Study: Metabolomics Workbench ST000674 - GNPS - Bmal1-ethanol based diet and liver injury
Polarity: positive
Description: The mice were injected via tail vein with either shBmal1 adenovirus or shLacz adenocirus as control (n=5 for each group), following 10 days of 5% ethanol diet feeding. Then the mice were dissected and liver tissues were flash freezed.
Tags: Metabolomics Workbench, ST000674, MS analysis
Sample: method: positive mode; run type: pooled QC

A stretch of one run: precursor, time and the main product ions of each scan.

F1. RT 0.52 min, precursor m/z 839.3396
425.1360:38
453.1664:100
839.3391:12

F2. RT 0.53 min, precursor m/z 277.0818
81.0694:4
98.9773:24
157.0145:52
277.0856:100

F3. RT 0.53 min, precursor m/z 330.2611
91.0552:49
149.0240:79
149.0691:18
182.0624:36
205.0876:19
277.2176:86
295.2268:100
313.1420:65
313.2387:30
330.2627:31

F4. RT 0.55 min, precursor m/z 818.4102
119.0860:11
135.0803:3
267.1228:2
281.1378:6
387.1801:27
404.2067:15
415.2115:100
432.2382:46
818.4105:21

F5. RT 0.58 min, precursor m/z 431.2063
119.0886:19
120.0904:4
129.0558:9
133.0647:100
147.0651:4
279.1252:17
297.1331:84
414.1984:21
415.2106:38
431.2062:25

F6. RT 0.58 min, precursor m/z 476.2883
119.0873:23
133.0664:9
135.0813:15
327.1999:10
415.2036:8
416.2187:8
417.2161:17
459.2392:23
459.2788:12
476.2933:100

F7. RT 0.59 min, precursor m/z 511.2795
97.0774:100
437.1947:41
453.1644:91
453.1933:30

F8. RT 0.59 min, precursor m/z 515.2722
59.0634:7
100.1130:53
101.0698:15
101.1079:100
119.0846:27
120.0867:10
415.2182:15
416.2242:36
453.1642:10
515.2647:6

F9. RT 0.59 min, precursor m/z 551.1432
137.0744:3
453.1656:100

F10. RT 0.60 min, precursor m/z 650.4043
119.0863:5
203.1443:2
219.1742:80
415.2118:19
650.4055:100

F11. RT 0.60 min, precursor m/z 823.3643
409.1631:25
437.1934:100
823.3648:28

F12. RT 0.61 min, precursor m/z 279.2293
98.9762:100
149.0227:21
158.9965:44
159.0329:63
177.0436:3
201.0471:14
219.0175:5
219.0536:19
219.0897:15
279.2326:10

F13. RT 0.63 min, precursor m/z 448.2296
133.0642:89
135.0808:4
151.0768:9
279.1219:19
297.1334:100
392.1129:5
431.1889:19
431.2093:42
431.3142:13
448.2337:18

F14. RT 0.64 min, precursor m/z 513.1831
99.0915:5
124.9898:5
185.0121:3
233.0465:4
259.0627:5
289.0708:2
319.0824:3
379.1064:7
453.1586:31
513.1780:100

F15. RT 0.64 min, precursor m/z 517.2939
60.0817:3
101.1095:14
102.1294:100
103.0872:28
103.1314:23
119.0864:3
120.0924:10
383.0919:11
415.1989:8
457.1554:23

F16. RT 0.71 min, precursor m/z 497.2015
229.0567:14
303.1181:2
363.1241:12
363.1459:4
437.1906:100
438.1962:10
439.2003:6
480.1930:2
497.2027:39

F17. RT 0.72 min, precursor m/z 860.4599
119.0867:11
133.1020:5
281.1392:6
415.2115:65
429.2251:100
432.2355:24
446.2530:58
473.2667:5
474.2690:10
860.4503:32

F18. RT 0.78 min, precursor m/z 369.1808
55.0593:3
83.0506:10
128.0653:4
133.0652:2
175.0139:7
227.0468:3
257.0568:18
313.1204:100
369.1852:48

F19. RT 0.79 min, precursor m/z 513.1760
154.9998:3
185.0148:4
191.0403:4
215.0407:5
233.0457:6
245.0396:3
319.0869:12
379.1040:11
453.1574:52
513.1801:100

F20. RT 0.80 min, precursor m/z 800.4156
119.0852:13
135.0817:3
281.1380:6
313.1190:15
369.1822:60
386.2097:28
397.2041:2
415.2110:100
432.2375:29
800.4135:23

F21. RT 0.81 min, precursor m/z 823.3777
407.1838:2
408.1843:3
409.1719:26
437.1929:100
438.1953:5
439.1996:3
453.1705:4
454.1731:2
455.1692:5
823.3751:62

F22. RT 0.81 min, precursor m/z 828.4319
119.0862:15
263.1281:16
397.2017:84
414.2292:100
415.2117:25
432.2391:6
437.1930:4
438.1980:3
460.2691:18
828.4374:25

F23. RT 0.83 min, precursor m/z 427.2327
59.0640:29
101.1076:3
159.0874:1
263.1013:2
427.2333:100

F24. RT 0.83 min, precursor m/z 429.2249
88.1160:17
105.0731:8
119.0861:100
133.1002:66
221.1144:9
257.0558:16
313.1214:62
369.1889:97
385.2523:8
429.2212:36

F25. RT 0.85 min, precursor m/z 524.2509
331.1304:13
377.0920:6
387.1945:8
395.1028:21
433.1584:9
451.1657:100
507.2267:7
524.2552:14

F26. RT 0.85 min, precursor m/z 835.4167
287.1453:3
421.2187:100
437.1943:45
835.4114:58

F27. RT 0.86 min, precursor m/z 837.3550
405.1624:3
406.1581:2
421.2169:10
422.2250:15
423.1583:84
423.2225:11
437.1940:12
438.1966:10
439.2004:7
453.1662:100

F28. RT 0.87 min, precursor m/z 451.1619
165.0321:5
175.0162:7
331.1309:26
339.0399:6
377.0924:13
387.1939:10
395.1047:35
433.1517:9
434.1855:7
451.1650:100

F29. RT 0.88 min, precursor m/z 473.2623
59.0638:33
391.1683:2
409.1644:1
409.1834:4
473.2662:100

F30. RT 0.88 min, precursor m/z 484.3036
88.1130:52
100.1114:4
389.3452:6
403.3535:11
413.3410:10
431.3551:20
449.3490:2
449.3675:12
467.3800:13
484.3061:100

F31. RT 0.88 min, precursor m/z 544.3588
88.1137:28
130.0993:2
161.1307:2
415.0610:3
471.1170:3
484.1179:8
508.2206:2
527.1876:11
527.2491:9
544.3637:100

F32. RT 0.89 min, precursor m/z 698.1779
498.1395:3
521.1379:13
594.1682:19
638.1609:100
656.1721:7
698.1793:47

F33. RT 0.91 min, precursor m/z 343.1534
77.0396:2
105.0339:25
163.0744:100
223.1562:3
227.0485:3
287.0692:4

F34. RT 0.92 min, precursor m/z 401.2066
59.0638:60
88.1133:31
89.1133:9
133.0662:10
187.1107:9
233.1108:8
243.1209:6
341.0996:8
356.1717:11
401.2082:100

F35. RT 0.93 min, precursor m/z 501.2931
59.0645:12
102.1320:3
119.0855:5
381.1457:6
381.2382:3
405.2257:2
415.2061:7
419.1851:10
441.1252:11
501.2966:100

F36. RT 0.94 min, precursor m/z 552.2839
331.1318:15
339.0360:5
377.0933:7
387.2000:7
395.1025:18
433.1567:14
451.1653:100
496.2213:13
517.3995:5
552.2850:75

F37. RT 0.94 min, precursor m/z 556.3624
100.1135:8
119.0862:5
161.1344:4
230.2484:5
261.1115:3
371.2280:9
457.2585:10
483.1905:5
521.4161:12
556.3607:100

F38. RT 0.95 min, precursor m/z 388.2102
133.0654:10
163.0744:11
175.0192:21
185.1302:13
315.1259:13
315.1407:24
353.2055:9
371.1972:52
371.2229:17
388.2109:100

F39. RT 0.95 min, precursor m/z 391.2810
145.1036:20
149.0219:100
167.0333:23
173.0590:15
173.0971:100
241.1229:32
331.0511:19
335.1056:19
345.2054:11
391.2775:73

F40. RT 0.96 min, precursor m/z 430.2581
88.1134:39
119.0881:12
133.0645:94
199.1107:6
251.1275:68
279.1231:18
385.2049:11
412.1536:4
413.1963:26
430.2605:100

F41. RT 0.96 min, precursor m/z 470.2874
74.0996:69
88.1116:20
119.0843:18
133.0650:13
184.0773:22
389.3340:32
411.1341:55
417.3434:100
435.3580:91
453.3520:35

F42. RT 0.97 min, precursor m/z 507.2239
175.0171:16
331.1308:35
339.2511:14
377.0877:20
387.1929:14
395.1026:79
433.1542:12
451.1451:14
451.1704:100
507.2178:80

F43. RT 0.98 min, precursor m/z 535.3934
363.1737:3
453.1760:6
475.2123:4
481.3685:4
499.3751:7
500.3999:5
517.3868:11
518.2245:6
518.3856:7
535.3980:100

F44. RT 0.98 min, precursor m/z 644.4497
230.2481:100
314.1464:5
459.2806:5
627.4591:2
644.4496:35

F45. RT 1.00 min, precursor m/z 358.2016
91.0543:10
149.0253:15
152.0572:3
205.0903:4
229.0447:3
239.0768:3
256.9661:3
313.1416:35
341.0948:61
358.2021:100

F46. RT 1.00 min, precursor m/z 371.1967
59.0637:100
133.0620:3
142.0730:4
145.1045:5
157.1033:6
175.0150:8
231.0768:5
268.2612:6
315.1385:17
371.2001:90

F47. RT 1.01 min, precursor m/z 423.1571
214.9964:1
298.9101:3
302.9992:3
346.0098:2
350.0905:4
378.9646:1
406.1689:3
423.1533:100

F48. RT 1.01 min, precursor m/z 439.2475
88.1150:8
111.0488:10
119.0869:100
133.0627:45
214.9505:38
223.1623:10
261.1135:57
318.9673:15
421.3312:13
439.2434:90

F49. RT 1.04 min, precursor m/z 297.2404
93.0704:5
121.0276:9
149.0232:100
150.0256:83
205.0880:7
206.0868:20
261.2205:7
279.2221:10
280.1624:35
297.2429:18

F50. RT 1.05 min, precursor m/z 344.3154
98.9841:15
153.0727:5
174.9908:10
228.0906:6
251.0021:15
295.2196:6
327.0096:27
327.0770:100
327.1954:6
344.3119:10

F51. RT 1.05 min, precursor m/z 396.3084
118.1189:6
133.0898:4
239.1458:13
336.1355:6
337.2064:8
379.3055:18
396.3070:100

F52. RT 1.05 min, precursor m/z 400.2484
88.0776:5
88.1132:100
119.0868:5
133.0651:29
159.1107:4
169.0989:4
187.1119:15
233.1169:28
383.1833:9
400.2505:38

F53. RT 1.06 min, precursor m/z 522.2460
105.0706:21
119.0457:9
265.1086:15
337.0358:18
385.1659:20
393.0893:33
449.1596:28
449.2005:8
505.2271:100
522.2511:68

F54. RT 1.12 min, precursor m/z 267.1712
80.9741:9
98.9853:100
155.0464:19
211.1095:20
267.1684:49

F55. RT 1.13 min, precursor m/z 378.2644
55.0664:3
83.0876:11
100.1128:100
185.9884:5
255.9767:12
256.9604:41
257.9733:45
279.1006:19
297.0112:10
361.1977:4

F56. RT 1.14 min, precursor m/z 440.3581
89.0640:13
100.1138:3
102.1327:9
133.0849:20
177.1117:8
283.1743:35
387.2746:9
387.2927:6
387.3177:6
423.3313:100

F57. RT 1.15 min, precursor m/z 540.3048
100.1117:1
104.1042:4
146.9787:6
481.2319:56
540.3105:100

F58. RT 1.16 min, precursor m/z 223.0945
93.0424:6
102.9698:15
103.9509:3
121.0318:29
149.0238:100
223.0984:35

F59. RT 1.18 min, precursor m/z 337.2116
59.0627:45
131.0870:1
133.0656:11
159.1204:4
187.1105:6
216.9489:12
217.0370:5
337.2155:100

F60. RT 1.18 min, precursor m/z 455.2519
59.0634:47
119.0853:8
327.9804:1
335.1482:1
373.1749:2
395.1656:5
395.3564:2
455.2540:100
